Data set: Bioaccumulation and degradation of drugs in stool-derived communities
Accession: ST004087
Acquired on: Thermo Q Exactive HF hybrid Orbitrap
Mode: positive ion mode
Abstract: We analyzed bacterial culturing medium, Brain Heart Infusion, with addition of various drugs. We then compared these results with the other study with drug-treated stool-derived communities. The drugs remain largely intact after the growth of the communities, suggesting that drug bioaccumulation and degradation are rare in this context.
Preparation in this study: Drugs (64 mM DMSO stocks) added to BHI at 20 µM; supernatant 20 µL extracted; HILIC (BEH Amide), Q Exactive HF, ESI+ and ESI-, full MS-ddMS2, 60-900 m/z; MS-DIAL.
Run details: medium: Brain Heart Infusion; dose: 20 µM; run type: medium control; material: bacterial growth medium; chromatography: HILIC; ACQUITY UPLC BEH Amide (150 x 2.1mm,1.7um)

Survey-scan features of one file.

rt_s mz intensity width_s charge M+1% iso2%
53 151.0614 8.2e5 5 - - -
53 127.0503 7.2e5 5 - - -
53 113.1075 6.5e5 7 - - -
54 152.1263 3.4e6 6 - - -
54 61.0402 3.1e6 2 - - -
54 170.0812 1.8e6 7 1 12 -
54 257.1648 1.5e6 7 - - -
54 470.2613 1.5e6 4 1 26 -
54 524.1803 1.4e6 4 1 23 -
54 539.2394 6.5e5 3 - - -
54 491.2593 5.0e5 5 - - -
54 179.0450 4.0e5 4 - - -
54 251.1853 3.8e5 16 - - -
54 375.0674 3.7e5 5 - - -
54 467.2866 3.5e5 11 - - -
54 114.0551 3.8e6 4 - - -
54 243.1484 3.5e6 8 - - -
54 183.0951 3.3e6 5 - - -
54 338.0798 2.8e6 5 1 19 -
54 131.0816 2.1e6 5 - - -
54 379.1063 1.0e6 4 - - -
54 233.1032 8.4e5 5 - - -
54 487.2585 4.6e5 6 - - -
54 323.1269 3.7e5 8 - - -
54 469.2772 5.0e5 5 - - -
54 183.0765 4.3e5 6 - - -
55 338.3418 3.7e5 10 - - -
55 238.1338 1.4e6 7 - - -
55 238.1186 9.0e5 6 - - -
55 539.1794 7.3e5 4 - - -
55 538.1959 6.5e5 5 - - -
55 154.1590 5.4e5 10 - - -
55 266.0517 3.5e5 5 - - -
56 261.1269 3.7e6 10 - - -
56 282.1197 1.9e6 6 1 12 -
56 210.1144 1.3e6 5 - - -
56 201.9910 1.1e6 4 - - -
56 249.1345 9.1e5 8 - - -
56 193.0878 5.2e5 5 - - -
56 216.0767 3.9e5 8 - - -
56 331.9151 3.7e5 3 - - -
56 209.1180 3.6e5 4 - - -
56 215.0697 8.5e5 5 - - -
56 84.0448 5.9e5 7 - - -
57 342.0748 6.3e5 7 - - -
57 516.1640 5.8e5 3 - - -
57 283.1087 5.7e5 11 - - -
57 337.0958 4.5e5 5 - - -
57 202.1074 8.8e5 4 - - -
57 163.0866 7.9e5 10 - - -
57 199.0871 6.5e5 6 - - -
57 175.1230 4.9e5 6 - - -
57 469.2266 3.6e5 2 - - -
57 501.1645 3.6e5 3 - - -
57 204.0867 3.6e6 7 - - -
57 294.1183 3.3e6 6 1 11 -
57 182.0812 3.0e6 6 - - -
57 200.0918 1.0e6 7 - - -
57 192.0878 8.7e5 5 - - -
57 223.1440 7.6e5 5 - - -
57 144.0808 5.0e5 12 - - -
57 374.2287 3.7e5 7 - - -
58 116.0708 2.9e6 7 1 8 -
58 315.0637 1.3e6 4 - - -
58 158.1176 1.2e6 19 - - -
58 129.0660 7.8e5 6 - - -
58 493.1481 6.6e5 2 - - -
58 265.1178 6.5e5 6 - - -
58 258.0739 6.3e5 4 - - -
58 164.0706 5.6e5 5 - - -
58 162.0762 5.1e5 4 - - -
58 204.1231 4.4e6 4 1 12 -
58 226.0685 2.1e6 6 - - -
58 265.0005 1.7e6 3 - - -
58 505.2746 1.1e6 6 1 28 -
58 515.1801 8.6e5 4 1 30 -
58 306.0272 6.6e5 3 - - -
58 483.2427 4.9e5 4 - - -
58 100.1124 4.4e5 11 - - -
58 195.1128 4.1e5 13 - - -
59 140.0706 1.9e6 12 - - -
59 85.0400 1.1e6 6 - - -
59 289.1757 6.3e5 4 - - -
59 200.1394 5.5e5 7 - - -
59 270.0948 5.3e5 6 - - -
59 328.1868 4.4e5 4 - - -
59 274.0120 4.3e5 4 - - -
59 267.0008 4.2e5 2 - - -
59 190.1074 3.0e6 5 1 9 -
59 433.2421 2.3e6 11 1 24 -
59 300.1920 1.6e6 6 1 16 -
59 245.1494 1.6e6 11 - - -
59 414.0957 1.2e6 5 - - -
59 449.2372 1.1e6 13 1 23 -
59 205.0642 1.1e6 5 - - -
59 151.0424 9.2e5 3 - - -
59 60.5368 7.7e5 10 - - -
59 144.0656 7.1e5 8 - - -
59 133.0318 7.1e5 3 - - -
59 485.2767 6.1e5 6 - - -
59 100.0396 5.1e5 3 - - -
59 378.2011 5.0e5 6 - - -
59 473.2609 4.9e5 4 - - -
59 368.1586 4.0e5 7 - - -
59 200.1052 3.8e5 5 - - -
59 356.2180 3.7e6 6 1 22 -
59 197.1285 2.8e6 10 - - -
59 129.1024 2.1e6 6 - - -
59 257.1498 2.1e6 10 - - -
59 280.1058 1.8e6 8 - - -
59 287.2078 1.2e6 10 - - -
59 144.1019 7.2e5 7 - - -
59 371.0537 6.6e5 4 - - -
59 274.1765 6.0e5 12 - - -
59 146.0812 5.4e5 6 - - -
59 60.5378 5.4e5 10 - - -
59 373.2447 5.0e5 5 - - -
59 455.1226 5.0e5 4 - - -
59 470.1700 4.7e5 3 - - -
59 369.1657 4.3e5 4 - - -
59 312.1916 4.1e5 6 - - -
59 258.1337 3.8e5 8 - - -
59 397.2445 3.6e5 4 - - -
59 537.2118 3.5e5 3 - - -
59 313.1758 3.5e5 5 - - -
60 269.1495 7.6e5 7 - - -
60 413.1119 6.5e5 4 - - -
60 483.2926 6.4e5 5 - - -
60 107.0607 5.1e5 4 - - -
60 268.1179 4.5e5 4 - - -
60 223.1077 4.2e5 4 - - -
60 449.2166 4.1e5 4 - - -
60 184.1162 3.4e5 2 - - -
60 72.0813 1.8e6 32 - - -
60 352.1843 1.3e6 12 1 17 -
60 165.1023 5.4e5 24 - - -
60 217.1182 4.6e5 12 - - -
61 164.0740 4.8e5 4 - - -
61 253.0111 4.7e5 3 - - -
61 92.0373 3.8e5 15 - - -
61 174.0762 6.9e5 8 - - -
61 119.0898 4.3e5 10 - - -
61 115.1232 3.5e5 10 - - -
61 213.9798 4.0e6 6 - - -
61 169.0794 3.3e6 6 - - -
61 154.9902 2.4e6 7 - - -
61 357.0379 2.3e6 5 - - -
61 250.1945 2.1e6 4 - - -
61 247.9929 2.0e6 4 - - -
61 209.1649 1.8e6 11 - - -
61 398.0646 1.7e6 6 - - -
61 386.0646 1.4e6 4 - - -
61 224.1183 1.0e6 7 - - -
61 291.9934 9.9e5 5 - - -
61 273.0166 9.6e5 3 - - -
61 231.9903 9.4e5 5 - - -
61 345.0379 7.2e5 4 - - -
61 456.3181 6.8e5 9 - - -
61 285.0166 6.6e5 7 - - -
61 257.0066 6.5e5 6 - - -
61 144.1383 5.4e5 7 - - -
61 102.0552 4.2e5 2 - - -
61 211.9845 3.7e5 4 - - -
62 62.7721 3.7e6 4 - - -
62 251.0717 3.2e6 4 - - -
62 233.0584 2.4e6 4 - - -
62 251.1590 1.9e6 8 - - -
62 133.1053 1.4e6 12 - - -
62 62.5237 1.4e6 9 - - -
62 265.1908 1.3e6 4 - - -
62 247.0748 1.1e6 4 - - -
62 173.0921 8.3e5 5 - - -
62 345.1657 8.1e5 8 - - -
62 235.0562 7.3e5 2 - - -
62 250.9671 7.0e5 4 - - -
62 212.1279 6.0e5 12 - - -
62 177.0219 5.6e5 2 - - -
62 388.1648 5.3e5 4 - - -
62 248.0817 4.9e5 2 - - -
62 62.5209 4.8e5 4 - - -
62 251.0751 2.8e6 3 - - -
62 62.5227 1.9e6 4 - - -
62 277.1180 1.8e6 4 - - -
62 111.0205 1.2e6 3 - - -
62 659.3421 9.7e5 2 - - -
62 533.1493 9.4e5 3 - - -
62 120.0657 6.6e5 10 - - -
62 535.1471 6.2e5 4 - - -
62 197.0923 2.7e6 9 - - -
62 219.0436 9.6e5 9 - - -
62 63.0220 6.7e5 10 - - -
62 247.9853 6.6e5 2 - - -
62 63.0229 6.4e5 10 - - -
62 216.1422 4.7e5 8 - - -
63 146.1175 1.5e6 6 - - -
63 139.0502 1.3e6 4 - - -
63 465.1066 1.1e6 3 - - -
63 249.0224 2.3e6 8 - - -
63 249.0659 2.0e6 8 - - -
63 97.0399 3.6e5 7 - - -
64 163.1230 3.3e6 8 - - -
64 440.2143 1.3e6 5 - - -
64 228.0869 6.1e5 8 - - -
64 141.0852 5.5e5 4 - - -
64 322.0483 4.5e6 4 1 18 -
64 215.1389 3.2e6 12 - - -
64 428.2584 1.4e6 11 - - -
64 363.0748 9.8e5 4 - - -
64 128.1071 9.5e5 11 - - -
64 289.1757 6.8e5 2 - - -
64 236.1008 6.3e5 6 - - -
64 139.0866 4.5e5 4 - - -
64 217.1339 3.8e5 3 - - -
64 453.1981 3.5e6 3 1 20 -
64 507.1175 1.6e6 4 - - -
64 229.0641 7.5e5 8 - - -
64 268.0727 6.0e5 2 - - -
64 281.0219 5.7e5 2 - - -
64 364.1850 5.6e5 4 - - -
65 186.1237 1.4e6 7 - - -
65 541.1046 7.4e5 4 - - -
65 222.0794 6.0e5 3 - - -
65 228.1232 4.5e5 4 - - -
66 198.1236 2.6e6 6 - - -
66 356.0363 9.2e5 4 - - -
66 509.1331 8.2e5 2 - - -
66 212.0912 5.0e5 4 - - -
66 184.1158 3.7e5 4 - - -
66 537.5344 3.6e5 2 - - -
66 229.1183 4.4e6 6 - - -
66 261.0905 3.2e6 5 - - -
66 492.1172 8.6e5 5 - - -
66 105.0661 5.8e5 6 - - -
66 205.0643 4.3e5 9 - - -
66 167.0815 4.0e5 2 - - -
67 229.1333 3.3e6 15 - - -
67 438.1983 2.1e6 4 1 22 -
67 138.0914 1.1e6 12 - - -
67 243.1487 1.0e6 4 - - -
67 89.0601 5.5e5 43 - - -
67 223.9886 4.9e5 4 - - -
67 164.1262 4.2e5 5 - - -
67 324.0639 1.4e6 5 - - -
67 494.1333 7.5e5 9 - - -
67 526.1050 6.9e5 5 - - -
67 226.0684 5.6e5 7 - - -
67 198.0871 5.2e5 6 - - -
67 249.1661 2.4e6 3 - - -
67 232.0830 5.4e5 6 - - -
67 72.0448 4.6e5 6 - - -
68 249.0704 2.6e6 6 - - -
68 176.0917 9.6e5 4 - - -
68 193.0585 6.7e5 4 - - -
68 171.0764 3.8e6 5 1 13 -
68 158.0812 2.9e6 5 - - -
68 432.1912 1.8e6 4 - - -
68 493.1779 1.8e6 4 1 32 41
68 196.1525 7.8e5 9 - - -
68 247.9857 6.3e5 4 - - -
68 235.0561 6.0e5 4 - - -
68 128.0707 4.9e5 28 - - -
69 249.0156 3.6e6 2 - - -
69 181.0793 9.9e5 6 - - -
69 230.1368 6.2e5 7 - - -
69 136.0427 4.9e5 6 - - -
69 75.1002 3.9e5 4 - - -
69 216.1213 3.6e5 5 - - -
69 173.1074 3.5e5 5 - - -
69 248.0826 4.3e5 3 - - -
69 234.0851 2.5e6 7 - - -
69 153.0659 1.4e6 5 - - -
69 251.1756 1.1e6 7 - - -
69 152.0706 1.0e6 10 - - -
69 185.1114 7.5e5 9 - - -
69 116.1072 7.4e5 7 - - -
69 434.1879 7.3e5 5 - - -
69 247.1001 4.0e5 6 - - -
69 141.9833 3.5e5 11 - - -
70 307.0489 1.2e6 6 - - -
70 164.1363 8.5e5 42 - - -
70 327.0080 3.6e5 4 - - -
70 541.1491 3.4e5 4 - - -
70 312.0277 1.5e6 5 - - -
70 100.0396 1.4e6 6 - - -
70 129.0660 1.0e6 6 - - -
70 412.2633 3.5e5 2 - - -
70 267.0775 3.3e6 5 1 12 -
70 248.1009 1.5e6 8 - - -
70 477.1182 1.0e6 4 - - -
70 253.1182 8.2e5 10 - - -
70 233.1128 7.5e5 13 - - -
70 423.1988 7.2e5 5 - - -
70 487.2301 5.4e5 4 - - -
70 213.1001 5.1e5 7 - - -
70 190.0974 4.1e5 7 - - -
71 290.1532 4.6e6 6 1 15 -
71 166.0975 2.7e6 36 - - -
71 235.0745 1.7e6 9 - - -
71 283.0513 9.6e5 6 - - -
71 213.0868 6.8e5 5 - - -
71 445.1801 4.9e5 3 - - -
71 509.2115 4.5e5 4 - - -
71 117.0660 4.4e5 5 - - -
71 355.1863 4.1e5 3 - - -
71 247.1110 2.6e6 10 1 28 -
71 293.1131 2.4e6 6 1 18 -
71 215.1179 2.3e6 7 - - -
71 156.1132 1.0e6 8 - - -
71 237.0716 7.0e5 4 - - -
71 207.1241 6.4e5 45 - - -
71 61.2732 5.9e5 7 - - -
71 283.1230 5.5e5 4 - - -
71 156.1383 5.2e5 9 - - -
71 61.2742 4.2e5 8 - - -
71 95.0607 3.6e5 10 - - -
71 243.1127 3.5e5 7 - - -
72 260.1059 1.4e6 9 - - -
72 250.1160 8.6e5 10 - - -
72 299.1196 6.9e5 8 - - -
72 258.1333 4.4e5 13 - - -
72 139.1230 1.3e6 7 - - -
73 282.1196 4.4e6 6 - - -
73 214.1339 6.9e5 8 - - -
73 182.0924 4.2e5 6 - - -
73 118.0864 4.6e6 10 - - -
73 206.0561 6.3e5 5 - - -
73 281.1858 4.3e5 7 - - -
73 263.1239 1.4e6 9 - - -
73 376.0590 5.5e5 7 - - -
74 321.1922 1.1e6 7 1 20 -
74 314.0902 9.0e5 9 - - -
74 302.1330 7.7e5 9 - - -
74 177.1386 6.3e5 9 - - -
74 178.9460 3.6e5 14 - - -
74 81.0174 2.5e6 9 - - -
74 231.0799 6.6e5 7 - - -
74 222.0873 6.3e5 7 - - -
74 328.9152 4.0e5 11 - - -
75 111.0919 4.3e6 8 1 8 -
75 298.1162 3.9e6 9 - - -
75 150.0583 4.9e5 15 - - -
75 69.0328 4.7e5 9 - - -
75 573.2430 3.8e5 8 - - -
75 301.1295 4.4e6 9 - - -
75 166.0863 3.8e6 11 1 10 -
75 231.1339 1.6e6 8 - - -
75 295.1110 6.3e5 7 - - -
75 69.0340 3.7e5 7 - - -
75 210.1237 3.5e5 6 - - -
75 211.1077 1.9e6 9 - - -
75 230.1023 1.7e6 30 - - -
75 311.0736 8.4e5 9 - - -
75 239.1754 7.0e5 8 - - -
75 223.1076 3.5e5 13 - - -
76 88.1125 4.6e6 4 - - -
76 120.0809 2.5e6 8 1 11 -
76 169.0583 1.9e6 5 - - -
76 127.0391 1.5e6 7 - - -
76 446.1957 1.3e6 13 1 32 -
76 239.1390 8.0e5 7 - - -
76 216.1425 4.0e5 11 - - -
77 441.2707 5.2e5 15 - - -
77 242.0221 3.9e5 5 - - -
77 333.2020 3.6e5 7 - - -
77 235.1078 3.6e5 10 - - -
77 146.0812 3.5e5 27 - - -
77 342.2024 4.3e6 14 1 19 -
77 132.0656 1.0e6 7 - - -
77 156.0655 3.7e5 9 - - -
77 160.0969 3.7e5 5 - - -
78 224.0917 6.4e5 10 - - -
78 344.0541 4.4e5 5 - - -
78 167.0638 3.4e5 6 - - -
79 74.0969 4.2e6 6 - - -
79 125.0711 2.6e6 17 - - -
79 241.1546 2.1e6 8 1 15 -
79 223.1441 1.5e6 11 1 17 -
79 316.1866 1.3e6 15 - - -
79 195.1128 1.1e6 7 - - -
79 144.0655 7.3e5 7 - - -
79 227.0113 5.2e5 5 - - -
79 140.0529 4.6e5 6 - - -
79 170.1539 4.1e5 14 - - -
79 181.1335 1.9e6 14 - - -
79 263.1056 4.1e5 10 - - -
79 168.0478 4.0e5 7 - - -
80 159.0916 5.9e5 7 - - -
80 251.1026 7.6e5 9 - - -
80 364.1849 4.2e5 14 - - -
81 180.0879 5.9e5 9 - - -
81 102.0552 4.2e5 15 - - -
81 286.1761 4.7e5 12 - - -
81 338.1688 4.4e5 9 - - -
81 268.1449 3.5e5 10 - - -
82 197.0921 1.2e6 6 - - -
82 143.0816 5.1e5 7 - - -
82 74.0969 4.2e6 5 - - -
82 161.0921 3.0e6 6 1 8 -
82 201.1023 2.3e6 8 - - -
82 90.0553 2.1e6 27 - - -
